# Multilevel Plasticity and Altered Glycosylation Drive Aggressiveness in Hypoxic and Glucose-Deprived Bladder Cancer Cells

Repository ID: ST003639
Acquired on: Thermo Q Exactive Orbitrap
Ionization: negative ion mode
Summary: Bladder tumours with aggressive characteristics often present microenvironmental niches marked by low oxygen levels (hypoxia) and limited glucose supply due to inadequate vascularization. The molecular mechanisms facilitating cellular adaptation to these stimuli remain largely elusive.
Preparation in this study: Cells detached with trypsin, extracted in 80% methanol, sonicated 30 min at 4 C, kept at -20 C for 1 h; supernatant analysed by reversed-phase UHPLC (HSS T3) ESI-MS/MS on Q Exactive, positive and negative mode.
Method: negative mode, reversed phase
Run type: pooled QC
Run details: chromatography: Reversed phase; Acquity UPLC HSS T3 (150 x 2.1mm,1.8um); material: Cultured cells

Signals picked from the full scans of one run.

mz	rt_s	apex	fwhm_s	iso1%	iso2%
326.8530	279	7.1e4	14	-	-
323.8502	279	6.3e4	9	-	-
197.1183	281	8.7e4	8	-	-
238.9161	282	2.6e5	320	-	-
250.8590	282	2.6e5	333	-	-
272.8837	282	1.6e5	295	-	-
384.8481	282	1.1e5	201	-	-
229.9643	282	1.1e5	18	-	-
171.0659	282	8.0e4	338	-	-
159.9816	282	7.4e4	11	-	-
124.9828	282	6.8e4	13	-	-
169.8872	282	6.5e4	18	-	-
232.8795	283	2.1e5	329	-	-
237.0772	283	1.4e5	7	-	-
341.8483	283	1.4e5	306	-	-
243.9042	283	1.3e5	233	-	-
314.8185	285	2.4e5	283	-	-
300.8327	285	1.7e5	240	-	-
161.0451	285	8.5e4	197	-	-
307.9381	285	7.1e4	27	-	-
182.9051	285	6.9e4	27	-	-
213.9167	286	1.4e5	288	-	-
311.8710	286	1.4e5	39	-	-
186.8560	286	8.1e4	5	-	-
178.9858	286	8.1e4	34	-	-
187.8689	286	7.3e4	35	-	-
132.9911	286	6.9e4	22	-	-
326.8436	286	6.8e4	20	-	-
169.8737	286	5.4e4	14	-	-
306.8696	287	3.0e5	283	-	-
203.9368	287	1.9e5	309	-	-
339.8400	287	1.4e5	324	-	-
276.8976	287	1.3e5	280	-	-
306.7735	287	1.1e5	143	-	-
254.9421	287	9.8e4	174	-	-
205.9234	289	2.2e5	296	-	-
147.9385	289	2.0e5	323	-	-
310.8952	289	1.3e5	249	-	-
207.0511	289	8.7e4	260	-	-
316.8705	289	8.5e4	61	-	-
163.9509	289	5.8e4	18	-	-
359.9948	290	1.6e5	8	-	-
169.9071	290	7.6e4	64	-	-
128.0346	290	6.6e4	17	-	-
372.9896	290	6.0e4	9	-	-
229.1449	291	1.9e5	7	-	-
266.8860	291	1.3e5	300	-	-
538.7836	291	7.4e4	38	-	-
178.9201	291	6.4e4	9	-	-
163.8391	291	6.2e4	12	-	-
376.8521	291	5.9e4	12	-	-
143.9089	292	1.4e5	409	-	-
375.8168	292	8.5e4	60	-	-
311.8594	292	6.2e4	8	-	-
318.7992	294	1.1e5	266	-	-
397.0274	294	1.1e5	8	-	-
522.7747	294	7.5e4	26	-	-
371.8707	294	7.1e4	37	-	-
265.8518	294	6.6e4	12	-	-
403.8325	295	1.2e5	263	-	-
214.8908	296	1.0e5	5	-	-
192.9100	296	8.3e4	50	-	-
392.8494	296	7.8e4	33	-	-
362.8756	296	7.6e4	31	-	-
191.0348	296	7.6e4	75	-	-
169.8872	296	7.2e4	18	-	-
238.8589	296	7.1e4	14	-	-
326.8529	296	6.9e4	14	-	-
130.9830	298	2.9e5	511	-	-
150.9150	298	1.2e5	303	-	-
407.7928	298	7.2e4	30	-	-
197.0203	299	1.9e5	8	-	-
314.8293	299	1.4e5	245	-	-
193.9108	299	9.7e4	99	-	-
226.8623	299	6.8e4	13	-	-
152.9864	299	5.6e4	5	-	-
224.9794	300	1.3e5	8	-	-
118.9654	300	1.3e5	393	-	-
151.8963	300	1.1e5	173	-	-
176.9689	300	9.5e4	59	-	-
313.8215	300	8.4e4	7	-	-
211.9084	300	6.4e4	14	-	-
332.7955	300	6.3e4	26	-	-
434.8689	302	2.1e5	288	-	-
214.8897	302	1.2e5	24	-	-
150.9203	302	1.2e5	287	-	-
241.1451	302	8.9e4	13	-	-
330.8081	303	1.6e5	258	-	-
308.7706	303	9.4e4	149	-	-
187.8694	303	7.8e4	31	-	-
139.1122	304	2.4e5	7	-	-
248.0158	304	1.1e5	5	-	-
289.9386	304	1.1e5	405	-	-
313.8310	304	6.7e4	28	-	-
354.8681	306	2.2e5	258	-	-
179.0710	306	1.3e5	7	-	-
454.8221	306	1.2e5	276	-	-
215.1655	306	1.1e5	20	-	-
308.8862	306	1.1e5	220	-	-
184.9503	306	9.1e4	60	-	-
213.1498	306	9.0e4	5	-	-
338.8902	307	1.9e5	240	-	-
376.8141	307	1.3e5	271	-	-
341.8373	307	9.5e4	135	-	-
367.0135	307	9.4e4	7	-	-
101.9240	307	8.3e4	37	-	-
119.9381	307	6.1e4	9	-	-
171.0197	308	7.1e4	13	-	-
227.1292	310	2.5e5	8	-	-
216.8836	310	1.5e5	276	-	-
159.9816	310	8.8e4	101	-	-
387.8427	310	8.4e4	114	-	-
226.9448	310	7.6e4	29	-	-
188.8945	311	2.0e5	356	-	-
175.9512	311	9.0e4	267	-	-
235.9266	311	7.6e4	31	-	-
174.9334	311	6.7e4	7	-	-
326.9044	311	5.9e4	13	-	-
354.8922	312	2.3e5	270	-	-
328.8368	312	8.8e4	125	-	-
237.9830	312	8.3e4	20	-	-
165.0405	312	8.0e4	29	-	-
187.1339	313	2.9e5	9	-	-
216.8852	313	1.0e5	72	-	-
182.9052	313	6.7e4	10	-	-
185.1182	315	2.1e5	10	-	-
174.8648	315	1.4e5	338	-	-
148.9424	315	9.1e4	121	-	-
124.8849	315	8.1e4	13	-	-
163.9508	315	6.2e4	18	-	-
317.8810	315	6.1e4	10	-	-
124.9828	315	5.8e4	7	-	-
147.9414	316	1.9e5	329	-	-
357.8271	316	1.4e5	239	-	-
225.9091	316	1.2e5	299	-	-
318.9075	316	9.5e4	160	-	-
518.8332	316	9.4e4	147	-	-
186.8735	316	7.2e4	16	-	-
178.9201	316	6.6e4	14	-	-
308.8198	316	6.5e4	13	-	-
184.8764	317	2.0e5	324	-	-
190.9193	317	6.5e4	25	-	-
286.8025	317	6.4e4	10	-	-
312.8554	319	2.3e5	290	-	-
211.1341	319	1.2e5	26	-	-
305.9185	319	1.1e5	311	-	-
283.8760	319	8.4e4	20	-	-
213.1499	319	7.6e4	5	-	-
166.0506	320	3.0e5	8	-	-
333.7926	320	7.3e4	8	-	-
176.9060	320	7.1e4	8	-	-
103.0391	320	7.1e4	26	-	-
132.9911	320	6.9e4	16	-	-
222.8636	320	6.5e4	9	-	-
308.8993	321	1.6e5	311	-	-
214.8910	321	1.2e5	28	-	-
187.8729	321	1.1e5	93	-	-
120.8980	321	9.7e4	81	-	-
187.8685	321	8.0e4	31	-	-
451.8618	321	7.2e4	13	-	-
169.9684	321	6.1e4	17	-	-
144.1105	321	6.0e4	13	-	-
174.9423	323	2.1e5	9	-	-
214.8623	323	1.7e5	7	-	-
187.8451	323	1.5e5	22	-	-
178.9630	323	1.1e5	20	-	-
456.7568	323	7.4e4	24	-	-
424.7846	323	6.9e4	13	-	-
202.0091	323	6.1e4	10	-	-
217.8780	324	1.1e5	321	-	-
371.8706	324	7.3e4	25	-	-
147.0135	324	7.3e4	33	-	-
80.9738	324	6.9e4	17	-	-
373.0975	325	3.3e5	16	-	-
267.8490	325	9.3e4	285	-	-
315.8055	325	8.5e4	31	-	-
193.9109	325	8.0e4	13	-	-
159.0658	325	6.6e4	25	-	-
243.1607	327	2.5e5	7	-	-
178.9911	328	1.3e5	20	-	-
484.2697	328	1.2e5	7	-	-
360.8414	328	1.2e5	218	-	-
137.9094	328	9.6e4	222	-	-
174.9685	329	3.2e5	18	-	-
357.9792	329	3.2e5	8	-	-
214.8975	329	2.5e5	21	-	-
190.9432	329	1.5e5	20	-	-
146.9480	329	1.4e5	20	-	-
322.8918	329	1.1e5	270	-	-
216.8953	329	7.8e4	16	-	-
182.9051	329	7.6e4	29	-	-
375.8167	329	7.6e4	24	-	-
230.9866	330	2.7e5	8	-	-
223.0286	330	1.4e5	8	-	-
340.9889	330	1.2e5	5	-	-
224.9281	330	1.0e5	17	-	-
123.0080	330	8.9e4	93	-	-
197.9063	330	7.1e4	13	-	-
285.2081	330	6.8e4	8	-	-
313.8216	330	6.6e4	41	-	-
214.8651	332	1.7e5	14	-	-
290.8943	332	1.6e5	235	-	-
174.9477	332	1.4e5	51	-	-
214.8694	332	1.0e5	204	-	-
112.9915	332	7.0e4	14	-	-
316.8154	332	6.5e4	9	-	-
187.8754	333	1.9e5	22	-	-
252.9040	333	1.3e5	217	-	-
190.9123	333	1.2e5	21	-	-
438.8578	333	1.1e5	253	-	-
189.8725	333	1.1e5	20	-	-
241.9215	333	8.5e4	17	-	-
308.9079	333	7.8e4	21	-	-
273.0666	333	7.6e4	7	-	-
538.7487	333	7.4e4	25	-	-
154.9737	333	5.9e4	12	-	-
174.9445	334	3.0e5	13	-	-
214.8603	334	2.0e5	14	-	-
187.8484	334	1.7e5	14	-	-
146.9278	334	1.4e5	21	-	-
190.9152	334	1.4e5	12	-	-
189.8439	334	1.1e5	16	-	-
178.9656	334	1.1e5	12	-	-
241.8797	334	8.4e4	16	-	-
185.0818	336	1.0e5	29	-	-
224.8878	336	8.1e4	10	-	-
241.8757	336	7.8e4	10	-	-
187.8539	336	7.3e4	24	-	-
469.7981	336	6.9e4	20	-	-
372.9895	336	6.8e4	16	-	-
253.1452	337	3.2e5	7	-	-
197.0203	337	1.7e5	8	-	-
214.8908	337	1.2e5	13	-	-
146.9307	337	8.3e4	14	-	-
117.0548	338	9.4e4	320	-	-
283.8761	338	8.9e4	64	-	-
407.7930	338	6.3e4	26	-	-
235.9728	338	5.5e4	13	-	-
327.8487	340	2.4e5	278	-	-
255.1609	340	1.7e5	8	-	-
202.9610	340	1.5e5	238	-	-
440.8166	340	1.4e5	249	-	-
292.8916	340	1.2e5	302	-	-
176.9060	340	8.0e4	91	-	-
163.8391	340	7.2e4	24	-	-
159.0658	340	7.1e4	18	-	-
121.9059	340	7.1e4	18	-	-
788.5484	340	6.3e4	9	-	-
451.8616	340	6.1e4	12	-	-
385.8457	341	2.7e5	357	-	-
179.9218	341	2.2e5	249	-	-
94.9940	341	1.7e5	5	-	-
337.8925	341	1.1e5	175	-	-
232.9152	341	1.1e5	412	-	-
154.9469	341	1.1e5	401	-	-
316.8703	342	8.0e4	76	-	-
80.9737	342	6.6e4	8	-	-
199.8942	342	5.8e4	9	-	-
176.9613	344	1.8e5	26	-	-
387.8600	344	1.2e5	304	-	-
311.8591	344	6.9e4	24	-	-
99.0077	344	6.6e4	9	-	-
344.8629	344	5.4e4	5	-	-
130.9653	346	7.0e4	18	-	-
392.8500	346	7.0e4	47	-	-
128.0345	346	6.9e4	47	-	-
296.8405	346	6.7e4	21	-	-
188.9716	346	5.2e4	8	-	-
215.1654	347	1.8e5	10	-	-
149.9125	347	7.6e4	72	-	-
144.9587	347	6.5e4	9	-	-
194.9564	347	5.9e4	16	-	-
251.1659	349	2.7e5	7	-	-
213.1498	349	9.9e4	37	-	-
184.9502	349	7.6e4	34	-	-
174.9333	349	6.8e4	16	-	-
418.9972	350	1.7e5	7	-	-
155.0264	350	1.5e5	516	-	-
163.9509	351	8.8e4	137	-	-
373.0976	351	8.3e4	7	-	-
263.8775	353	6.7e4	12	-	-
137.0349	353	6.6e4	33	-	-
238.8587	353	6.2e4	12	-	-
167.9314	353	5.7e4	10	-	-
120.8980	354	8.5e4	100	-	-
201.1132	354	6.5e4	14	-	-
192.9100	354	6.3e4	25	-	-
211.9466	354	5.1e4	10	-	-
279.1610	357	9.8e4	9	-	-
180.0664	357	8.8e4	12	-	-
308.9080	357	8.6e4	149	-	-
124.8850	357	6.8e4	99	-	-
288.8075	357	6.7e4	32	-	-
455.7923	357	5.9e4	38	-	-
281.8557	358	8.2e4	174	-	-
362.8753	358	6.9e4	17	-	-
174.9673	359	1.7e5	13	-	-
136.9317	359	1.6e5	390	-	-
214.8907	359	1.1e5	18	-	-
201.1496	359	9.4e4	28	-	-
121.9059	359	8.8e4	69	-	-
375.8169	359	7.5e4	41	-	-
189.8709	359	6.5e4	8	-	-
190.9137	361	7.2e4	8	-	-
169.9071	361	6.1e4	9	-	-
114.9878	362	2.7e5	403	-	-
199.1339	362	1.7e5	11	-	-
176.9613	363	1.9e5	13	-	-
257.1765	363	1.0e5	5	-	-
326.8513	363	9.9e4	41	-	-
255.1609	365	9.7e4	5	-	-
192.9496	365	9.7e4	292	-	-
216.8852	365	8.2e4	13	-	-
451.8620	365	7.5e4	37	-	-
178.9234	365	6.6e4	14	-	-
174.9686	366	2.2e5	18	-	-
174.9478	366	1.4e5	57	-	-
253.1451	366	9.5e4	7	-	-
75.0076	366	5.7e4	25	-	-
372.9024	367	2.1e5	274	-	-
251.1659	367	1.1e5	16	-	-
280.9056	367	6.9e4	18	-	-
326.9044	367	6.5e4	37	-	-
344.8634	367	6.3e4	18	-	-
239.1293	368	1.7e5	7	-	-
214.8901	368	1.0e5	22	-	-
187.8746	370	1.6e5	16	-	-
214.8969	370	1.6e5	22	-	-
189.8717	370	8.9e4	14	-	-
482.8114	370	7.3e4	5	-	-
171.0198	370	7.1e4	8	-	-
189.8490	370	6.7e4	59	-	-
371.8705	370	6.7e4	45	-	-
315.8054	370	6.4e4	39	-	-
310.9031	370	5.8e4	9	-	-
176.9611	371	1.8e5	12	-	-
130.8744	371	1.1e5	319	-	-
159.0658	371	7.6e4	12	-	-
502.8597	371	6.9e4	24	-	-
195.8741	371	6.8e4	119	-	-
522.8095	371	6.7e4	24	-	-
305.9276	372	2.6e5	370	-	-
195.9391	372	8.7e4	221	-	-
178.9201	372	7.3e4	91	-	-
387.8431	372	6.2e4	9	-	-
162.0053	374	7.5e4	26	-	-
309.1718	375	1.8e5	8	-	-
272.9601	375	8.7e4	169	-	-
296.8312	375	7.2e4	22	-	-
169.8872	375	6.9e4	47	-	-
324.8649	376	1.5e5	209	-	-
134.8744	376	1.4e5	239	-	-
168.8751	376	1.1e5	63	-	-
263.8775	376	6.0e4	11	-	-
336.8808	378	2.5e5	366	-	-
202.0091	378	2.3e5	9	-	-
247.8729	378	2.2e5	225	-	-
162.9313	379	2.3e5	366	-	-
161.8843	379	1.4e5	253	-	-
99.0078	379	6.6e4	12	-	-
213.1498	380	9.7e4	20	-	-
194.0822	380	7.8e4	8	-	-
180.8619	380	5.3e4	32	-	-
135.9122	382	2.2e5	397	-	-
214.8976	382	2.0e5	22	-	-
146.9480	382	1.0e5	42	-	-
190.9432	382	9.9e4	38	-	-
267.1611	382	9.2e4	18	-	-
338.8952	382	8.5e4	16	-	-
240.9328	382	6.2e4	14	-	-
306.7736	382	5.8e4	12	-	-
145.8616	383	2.2e5	293	-	-
176.9613	383	2.0e5	18	-	-
224.9279	383	6.9e4	24	-	-
128.0345	383	6.5e4	245	-	-
241.9215	383	5.5e4	14	-	-
193.8770	384	1.9e5	178	-	-
197.9633	384	8.5e4	50	-	-
353.8710	384	7.7e4	87	-	-
144.9229	384	5.9e4	7	-	-
174.9444	386	2.7e5	30	-	-
187.8475	386	2.1e5	42	-	-
214.8643	386	1.9e5	24	-	-
214.8909	386	1.1e5	21	-	-
197.8736	386	6.8e4	11	-	-
353.8954	386	6.2e4	9	-	-
219.1757	387	1.3e5	439	-	-
114.9332	387	7.1e4	12	-	-
160.8528	387	5.8e4	13	-	-
174.9685	388	2.9e5	24	-	-
159.0658	388	7.1e4	214	-	-
174.9706	389	2.5e5	12	-	-
187.8772	389	1.7e5	12	-	-
214.9000	389	1.6e5	12	-	-
257.9979	389	1.2e5	7	-	-
389.8927	389	7.6e4	63	-	-
127.8805	389	6.2e4	17	-	-
125.8834	389	5.9e4	8	-	-
178.9235	389	5.3e4	8	-	-
174.9416	391	2.4e5	14	-	-
